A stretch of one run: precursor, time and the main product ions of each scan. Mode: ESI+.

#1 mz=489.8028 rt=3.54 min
# over 50%
163.0381 169.1326 385.2077
# 15 to 50%
70.0681 129.1017 171.1137 197.1262 199.1094 257.0660 270.1807 288.1543 299.0820 386.2097
# up to 15%
135.0441 164.0441 170.1356 199.1463 228.1687 239.0581 281.0694 296.1949 387.2201

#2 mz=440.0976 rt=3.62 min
# over 50%
163.0380
# 15 to 50%
120.0796 135.0442 164.0417 218.9966 237.0065 255.0154 381.0470
# up to 15%
110.9753 161.0598 162.9965 207.1130 399.0592 411.0857

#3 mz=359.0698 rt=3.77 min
# over 50%
163.0381 237.0069
# 15 to 50%
135.0432 218.9946 255.0177
# up to 15%
89.0391 117.0331 142.9982 145.0275 154.0782 164.0412 177.0024 200.9842 219.9983 238.0098 254.9747 256.0209 257.0192 273.0265 287.0491 305.0344 315.0165

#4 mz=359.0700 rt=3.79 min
# over 50%
163.0389 237.0069 255.0161
# 15 to 50%
135.0431 218.9961
# up to 15%
89.0398 107.0485 110.9746 117.0349 145.0277 146.9948 161.0120 164.0412 170.9960 179.0214 200.9826 238.0074 256.0175 287.0516 305.0241 315.0151 333.0294

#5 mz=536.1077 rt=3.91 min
# over 50%
163.0384
# up to 15%
117.0333 135.0429 145.0275 164.0412 185.0194 197.0415 218.9944 237.0047 255.0169 273.0267 359.0721 377.0832 393.0481 411.0614 429.0690

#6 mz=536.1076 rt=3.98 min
# over 50%
163.0382
# up to 15%
117.0330 135.0438 145.0269 164.0413 179.0325 185.0188 197.0418 213.0068 215.0532 237.0053 255.0165 273.0282 333.0276 345.0507 359.0738 375.0348 377.0822 393.0490 411.0611 507.0833

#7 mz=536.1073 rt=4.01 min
# over 50%
163.0383
# up to 15%
117.0333 135.0438 145.0278 164.0427 213.0068 231.0165 237.0064 255.0172 273.0271 331.0777 333.0270 359.0727 375.0405 377.0833 393.0486 411.0606 507.0817

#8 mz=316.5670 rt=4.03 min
# over 50%
163.0390
# 15 to 50%
135.0429 237.0059 255.0174 273.0283
# up to 15%
105.0370 117.0329 124.9889 143.0033 145.0265 149.0593 161.0107 164.0443 167.0025 169.0155 185.0127 189.0053 203.0218 211.0246 218.9933 231.0185 305.0340

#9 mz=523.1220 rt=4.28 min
# over 50%
273.0752
# 15 to 50%
153.0187 271.0591 272.0632 274.0788
# up to 15%
147.0424 154.0210 163.0396 171.0278 243.1286 479.2242 523.1260

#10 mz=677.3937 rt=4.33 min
# over 50%
385.2082
# 15 to 50%
120.0805 163.0388 169.1332 197.1277 229.1158 288.1540 367.2327 386.2102 489.8039 490.3063
# up to 15%
129.1010 201.1220 270.1771 296.1973 368.2404 376.1859 466.2980 473.2421 513.3044 563.3390 563.8386

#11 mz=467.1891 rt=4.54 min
# over 50%
467.1867
# 15 to 50%
205.1927
# up to 15%
129.0703 135.1181 163.0373 165.0677 171.0797 269.2091

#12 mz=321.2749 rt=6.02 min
# over 50%
209.1495
# 15 to 50%
321.2781
# up to 15%
163.0410 210.1554

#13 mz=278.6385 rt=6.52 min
# over 50%
104.1079 184.0735
# 15 to 50%
86.0977 112.9907 125.0003 131.0018 136.9327 149.0109 154.9426 162.9475 172.9543 180.9566 190.9614 198.9667 216.9786 228.9771 240.0972
# up to 15%
139.0311 185.0763 210.9681 246.9826 254.9931

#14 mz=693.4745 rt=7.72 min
# over 50%
693.4733
# 15 to 50%
513.3557
# up to 15%
146.9828 184.0724 306.2792 514.3552 637.3440

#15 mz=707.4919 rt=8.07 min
# over 50%
707.4928
# up to 15%
184.0744

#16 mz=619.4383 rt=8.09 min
# over 50%
540.0063 619.4398
# 15 to 50%
393.9695 455.9846 475.9946 477.9893 558.0173
# up to 15%
287.9472 289.9427 291.9380 331.9536 333.9499 351.9596 353.9549 391.9718 395.9662 413.9767 415.9732 457.9821 478.9870 541.0029 559.0142

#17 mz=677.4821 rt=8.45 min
# over 50%
677.4817
# up to 15%
184.0714

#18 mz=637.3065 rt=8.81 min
# over 50%
581.2427
# 15 to 50%
337.0223 393.0867 525.1798 582.2448 637.3052
# up to 15%
147.1137 189.1614 227.0514 239.0492 338.0305 394.0825 469.1116 525.1099 526.1888 583.2647

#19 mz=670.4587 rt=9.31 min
# over 50%
670.4545
# up to 15%
157.1035 447.2936 622.0274 623.0197

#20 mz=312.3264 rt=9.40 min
# over 50%
312.3249
# up to 15%
88.0767

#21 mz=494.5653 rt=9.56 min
# over 50%
494.5663
# up to 15%
242.2869

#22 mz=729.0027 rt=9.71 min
# over 50%
728.9991
# up to 15%
505.3258

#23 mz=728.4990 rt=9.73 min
# over 50%
728.4957
# up to 15%
157.1019 233.1724 447.3008 563.3730 621.4181

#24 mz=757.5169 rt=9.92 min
# over 50%
757.5193
# up to 15%
157.1215 175.1342 184.0719 184.8910 186.1270 629.4453 679.4602 737.4973

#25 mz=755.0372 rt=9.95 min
# over 50%
184.0760

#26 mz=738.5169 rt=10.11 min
# over 50%
597.4883
# 15 to 50%
598.4918
# up to 15%
93.0701 107.0846 121.1013 123.1158 137.1320 261.2218 263.2413 304.2690 306.2803 599.4931

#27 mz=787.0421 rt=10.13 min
# over 50%
787.0421
# 15 to 50%
184.0728 785.5366
# up to 15%
175.1294 185.0732 186.1263 215.1444 284.8125 389.2527 447.2840 563.3717 621.4243 680.4622

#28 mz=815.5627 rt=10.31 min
# over 50%
815.5613
# 15 to 50%
184.0726
# up to 15%
87.0423 117.0909 175.1344 185.0681 190.9006 203.0503 389.2522 447.2928 505.3372 563.3743 621.4207 673.6183 679.4659 687.6332 688.6244

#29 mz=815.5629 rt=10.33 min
# over 50%
815.5601
# 15 to 50%
184.0726
# up to 15%
117.0924 157.1216 185.0788 186.1241 215.1414 233.1768 389.2452 447.2966 505.3368 563.3869 621.4134 795.5356 814.0496

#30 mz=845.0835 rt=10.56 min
# over 50%
845.0826
# up to 15%
157.1021 244.1598 284.8141 389.2485 447.2762 503.3292 505.3333 563.3723 621.4224 659.5938 679.4560 737.5056 843.5687

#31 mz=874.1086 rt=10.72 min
# over 50%
874.1043
# up to 15%
157.1023 175.1311 190.8988 203.0534 233.1762 389.2550 447.2979 563.3693 564.3789 621.4128 679.4708 737.5014 795.5422 872.6024

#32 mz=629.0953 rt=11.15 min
# over 50%
629.0938
# up to 15%
438.2978 447.2903 505.3313 563.3773

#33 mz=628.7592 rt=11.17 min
# over 50%
628.7584
# up to 15%
380.7408 409.2663 429.2828 505.3220

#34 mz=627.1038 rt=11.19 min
# over 50%
624.0342
# up to 15%
175.1322 342.2193 351.2234 380.2411 389.2541 409.2699 438.2806 447.2940 448.2994 496.3203 505.3315 542.0089 563.3755 603.4178 621.4171 623.0339 624.3823 625.0469

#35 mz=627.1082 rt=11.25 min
# over 50%
624.0343
# 15 to 50%
438.2851 625.0396
# up to 15%
409.2586 429.2824 447.2944 505.3323 542.0096 563.3834 621.4178 623.0331 624.3803 625.3057 625.3857

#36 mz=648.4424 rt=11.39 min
# over 50%
648.4401
# up to 15%
351.2294 380.2462 447.2912 467.3081 583.8970

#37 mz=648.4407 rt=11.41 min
# over 50%
648.4418
# up to 15%
342.2278 351.2464 380.7475 409.2647 410.2754 505.3297 563.3723 621.4259

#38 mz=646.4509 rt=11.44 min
# over 50%
389.2527 438.2941 438.7838 447.2866 467.3062 505.3347 554.3618 563.3746 621.4232 632.0903

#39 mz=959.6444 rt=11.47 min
# over 50%
959.6432
# up to 15%
87.0449 157.1234 417.2474 475.2895 591.3655 621.4309 649.4141 707.4536 795.5413 901.7250 902.7302 903.7476 957.1649 957.6683

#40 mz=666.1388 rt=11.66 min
# over 50%
394.2467 409.2701 447.2891 467.3105 481.3096 505.3349 649.4132 651.4416 652.1028 652.4332 663.4572

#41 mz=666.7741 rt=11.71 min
# over 50%
666.7719
# up to 15%
117.0932 197.1183 233.1744 371.2399 389.2494 409.2661 429.2780 438.2877 447.2920 467.3041 475.2869 496.3263 505.3349 510.5667 533.3218 539.3354 621.4252 622.0383 651.7701

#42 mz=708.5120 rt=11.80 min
# over 50%
495.2661 551.3286 607.3906 608.3956 663.4568
# 15 to 50%
496.2668 552.3358 664.4601
# up to 15%
439.2068 553.3414 609.3933 665.4639

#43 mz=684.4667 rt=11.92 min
# over 50%
475.2856 670.7863 671.4525
# 15 to 50%
505.3427

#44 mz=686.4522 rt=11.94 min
# over 50%
686.4487
# up to 15%
99.0809 359.2020 417.2452 423.2623 438.2875 447.2943 452.2870 475.2957 591.3700 612.4214 626.4105 671.1212 683.4402

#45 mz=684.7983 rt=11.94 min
# over 50%
394.2419 417.2478 423.2701 475.2868 481.3056 533.3367 591.3720 670.7880 671.1142 671.4598

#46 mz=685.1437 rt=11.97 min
# over 50%
380.7456 438.7836 481.3040 496.3320 670.7720 671.1136 679.4567
# 15 to 50%
467.3085 603.4045

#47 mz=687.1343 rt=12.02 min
# over 50%
687.1371
# 15 to 50%
685.4427
# up to 15%
389.2518 400.2590 409.2685 438.2958 447.2956 467.3130 467.8085 505.3220 612.9282 621.4189 671.4585 679.4567

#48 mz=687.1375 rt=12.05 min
# over 50%
687.1385
# up to 15%
117.0923 380.2378 389.2544 467.3062 496.3318 679.4598 685.4365

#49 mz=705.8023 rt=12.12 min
# over 50%
705.8021
# up to 15%
417.2417 481.3151 533.3348 686.7908

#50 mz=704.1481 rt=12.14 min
# over 50%
452.7857 475.2871 690.1309 690.4717

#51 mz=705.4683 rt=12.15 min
# over 50%
705.4662
# up to 15%
87.0441 417.2430 452.2867 452.7920 475.2802 533.3281 591.3766 690.1240 690.4664 691.1354

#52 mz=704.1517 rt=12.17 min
# over 50%
394.7380 417.2442 423.7781 475.2918 481.3040 481.7954 649.4044 690.4722 690.7933

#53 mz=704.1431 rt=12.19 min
# over 50%
203.0548 417.2402 423.2613 452.2879 649.4132 690.1383 690.4616 690.7762

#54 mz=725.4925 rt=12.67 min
# over 50%
725.4957
# up to 15%
467.8163 685.4309

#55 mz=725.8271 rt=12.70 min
# over 50%
725.8312
# up to 15%
148.9936 186.1231 438.7827 597.4778 685.4294

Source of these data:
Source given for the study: food metagenome
MS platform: maXis
Method: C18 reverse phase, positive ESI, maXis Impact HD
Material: food
Extract: ethanol-water
Dataset: GFOP - Food - Plate1-26;28
Repository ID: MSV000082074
